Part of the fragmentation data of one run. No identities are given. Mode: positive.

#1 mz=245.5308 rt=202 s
120.056:62 161.049:59 168.976:20 174.897:14 183.960:27 186.158:14 189.213:14 191.025:14 199.078:54 202.876:21 203.804:15 217.051:100 218.803:17 221.055:14 221.831:37 225.083:18 226.023:45 226.864:18 227.198:77 228.118:19 229.003:36 235.983:16

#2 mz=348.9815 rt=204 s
219.044:18 221.022:13 234.091:18 236.098:22 240.973:21 255.138:20 259.893:31 283.143:15 285.973:16 286.999:26 288.113:26 300.918:32 302.038:31 303.038:17 312.983:14 316.148:13 318.884:15 319.109:17 322.135:17 329.145:100 330.100:45 331.130:53

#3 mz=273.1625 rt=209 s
131.113:11 144.079:50 153.054:8 197.067:10 199.981:8 204.164:6 209.019:9 211.164:9 215.105:15 216.011:6 225.132:11 227.941:6 229.061:9 235.206:13 237.003:25 243.295:12 245.042:10 253.089:48 254.096:44 255.097:100 256.052:34 259.131:10

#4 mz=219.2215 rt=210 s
103.990:29 172.145:30 181.898:40 189.068:100 190.947:50 191.910:30 199.085:94 199.909:38 200.184:28 205.898:42 208.022:31

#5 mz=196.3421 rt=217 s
136.156:5 160.993:4 177.150:3 178.038:100 179.089:24

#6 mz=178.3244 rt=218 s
121.897:6 130.019:4 154.183:18 157.984:7 158.954:100 161.177:6 166.898:4

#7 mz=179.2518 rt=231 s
107.115:5 115.049:16 122.147:26 123.143:49 131.022:37 151.990:13 153.991:25 158.973:100 159.127:34 161.055:50

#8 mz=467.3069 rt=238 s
263.013:44 403.992:62 405.051:41 421.071:55 422.079:47 423.203:100 430.023:80 431.114:57 431.894:36 432.145:33 435.149:48 439.118:48 445.994:81 446.882:39 447.798:38 448.096:91 449.034:81 449.275:52 450.188:75 451.059:58 456.672:43 465.362:34

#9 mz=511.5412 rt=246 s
229.130:33 312.127:26 319.998:29 409.178:24 423.132:48 434.051:27 441.025:28 450.146:50 465.959:45 467.074:69 467.283:38 468.160:42 473.889:51 474.500:23 474.974:43 477.990:25 492.035:37 493.123:33 494.114:100 494.551:34 495.208:32 503.392:29

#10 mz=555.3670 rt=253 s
213.116:32 319.928:33 333.143:24 423.261:49 439.065:20 449.247:26 464.000:21 468.074:21 474.978:40 491.157:100 491.803:28 493.275:33 494.158:24 510.147:20 510.711:20 511.185:82 524.936:21 525.986:31 535.868:41 536.842:22 537.521:37 547.709:21

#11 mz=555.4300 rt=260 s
245.082:41 369.169:49 375.120:40 376.080:40 464.110:45 489.366:51 508.977:40 511.313:40 517.985:58 518.899:52 520.013:51 522.129:44 524.170:46 525.060:46 531.083:56 532.455:58 536.208:49 537.409:54 538.101:100 539.024:57 541.544:59 544.690:43

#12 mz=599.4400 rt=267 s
436.928:64 437.827:51 468.095:82 478.196:77 478.929:58 537.099:47 543.011:53 555.173:66 558.172:48 560.992:50 561.989:88 563.002:80 564.202:59 565.087:66 573.418:46 575.053:51 579.823:49 580.913:59 581.265:64 582.138:100 583.065:60 585.709:59

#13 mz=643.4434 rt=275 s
358.090:53 407.991:34 447.169:46 467.092:46 472.316:39 485.884:28 493.192:51 521.334:30 579.964:66 580.936:32 596.312:30 599.295:100 605.927:56 606.871:28 607.777:39 623.910:29 625.213:46 627.077:44 628.356:32 629.676:41 632.822:48 634.919:36

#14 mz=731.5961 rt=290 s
226.067:58 244.076:96 340.052:36 341.236:23 464.057:26 487.114:35 488.284:100 489.237:44 599.328:29 640.708:25 666.181:48 669.240:26 673.000:23 680.339:24 686.142:33 689.132:28 694.009:50 695.045:43 700.102:24 711.923:34 712.313:50 713.322:47

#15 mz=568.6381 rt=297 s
365.012:25 366.009:9 366.981:12 524.000:100 524.960:27 525.949:64 526.943:4

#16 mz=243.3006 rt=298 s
124.866:51 127.088:100 151.004:78 169.050:36 172.025:50 183.060:26 186.048:59 190.052:35 195.866:27 199.115:35 199.988:82 208.990:37 215.022:40 216.190:43 218.272:29 219.772:29 219.994:60 221.865:40 223.127:53 224.007:45 225.079:50 227.148:37

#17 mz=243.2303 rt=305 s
132.081:10 134.975:9 164.142:11 168.056:100 169.016:24 169.961:10 177.053:12 182.153:11 184.201:15 185.812:9 186.052:49 193.178:10 200.201:13 202.001:16 206.147:24 208.075:17 215.068:25 219.959:10 223.115:64 224.044:31 225.084:29 232.019:18

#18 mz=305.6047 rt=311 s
157.086:4 173.043:4 234.991:4 240.999:8 248.042:4 259.171:3 260.094:3 261.087:3 262.966:3 265.037:7 267.918:4 269.049:5 274.973:100 275.990:7 276.967:4 286.169:18 287.067:30 288.091:21 289.116:3 299.212:4 303.890:4

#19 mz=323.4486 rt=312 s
154.114:12 180.144:9 210.987:8 219.965:13 250.071:8 263.086:26 265.031:17 276.944:13 278.162:9 279.187:11 286.091:8 292.095:8 294.075:16 295.807:8 301.697:15 302.073:12 304.089:100 304.990:80 305.184:12 306.080:28 307.114:34 320.936:7

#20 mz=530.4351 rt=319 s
183.198:4 229.143:100 230.083:14 263.080:4 283.106:4 302.117:34 376.168:42 377.151:20 399.189:9 472.216:5 482.996:5 484.085:5 494.997:5 495.922:6 496.228:5 505.148:4 511.193:15 512.187:21 513.197:17 514.254:8 520.255:7 521.173:5

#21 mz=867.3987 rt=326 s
380.251:4 394.195:5 396.275:6 412.303:40 413.272:9 414.293:19 576.240:6 594.198:4 720.393:98 721.339:44 721.581:8 722.434:100 723.417:40 794.991:3 848.399:6 850.464:12 851.447:3

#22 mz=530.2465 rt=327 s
229.129:53 367.982:17 376.225:21 397.081:17 401.177:18 408.909:18 459.181:32 489.042:18 491.177:30 493.059:23 494.139:18 501.135:21 509.189:17 510.187:30 511.204:87 512.219:100 513.117:72 514.145:25 518.900:17 520.671:21 521.129:18 523.666:40

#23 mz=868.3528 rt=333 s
378.311:9 379.352:3 396.264:4 414.329:26 415.307:6 576.318:5 722.397:100 723.391:48 724.395:11 850.436:12 866.473:6

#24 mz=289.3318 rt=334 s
132.053:15 144.928:12 175.190:7 177.184:17 211.136:10 214.240:6 215.029:100 227.030:11 229.030:42 233.006:14 242.167:9 244.025:9 245.053:6 247.023:29 253.121:6 259.044:30 261.115:14 269.091:25 270.237:12 270.940:20 272.053:8 279.035:26

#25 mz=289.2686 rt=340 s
134.116:3 189.097:4 201.084:4 214.147:4 214.986:15 227.990:4 228.968:4 256.994:100 261.091:13 270.031:10 271.104:6 280.022:3

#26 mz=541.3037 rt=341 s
249.080:8 289.061:17 290.988:11 291.989:7 323.008:9 335.709:7 409.083:17 446.060:10 447.140:6 465.054:11 467.273:13 481.105:14 482.059:9 497.137:15 498.151:13 505.106:8 509.136:100 510.086:30 511.166:8 522.218:7 523.108:35 524.076:12

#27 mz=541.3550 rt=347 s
342.130:35 343.225:35 363.971:35 397.102:29 409.083:56 441.263:76 467.105:28 477.108:27 482.078:30 496.169:39 498.166:28 505.925:27 509.065:65 512.282:83 521.323:31 522.168:100 523.019:72 523.221:86 524.046:85 524.239:31 525.129:48 531.162:46

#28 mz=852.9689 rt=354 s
398.302:24 399.300:6 706.427:100 706.902:4 707.413:30 708.402:8

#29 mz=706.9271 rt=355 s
380.378:8 398.311:75 399.321:18 400.303:4 560.362:100 561.353:42 562.353:10

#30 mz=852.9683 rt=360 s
398.320:20 399.390:8 560.393:4 706.430:100 706.682:7 707.401:41 708.400:9 850.519:3

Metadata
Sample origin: Fungi
Acquired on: amaZon X
Preparation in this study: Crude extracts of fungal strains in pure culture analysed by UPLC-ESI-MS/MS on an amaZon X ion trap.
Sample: material: crude extract of pure fungal culture; setting: root endosphere isolate; method: UPLC-ESI-MS/MS, amaZon X
Study: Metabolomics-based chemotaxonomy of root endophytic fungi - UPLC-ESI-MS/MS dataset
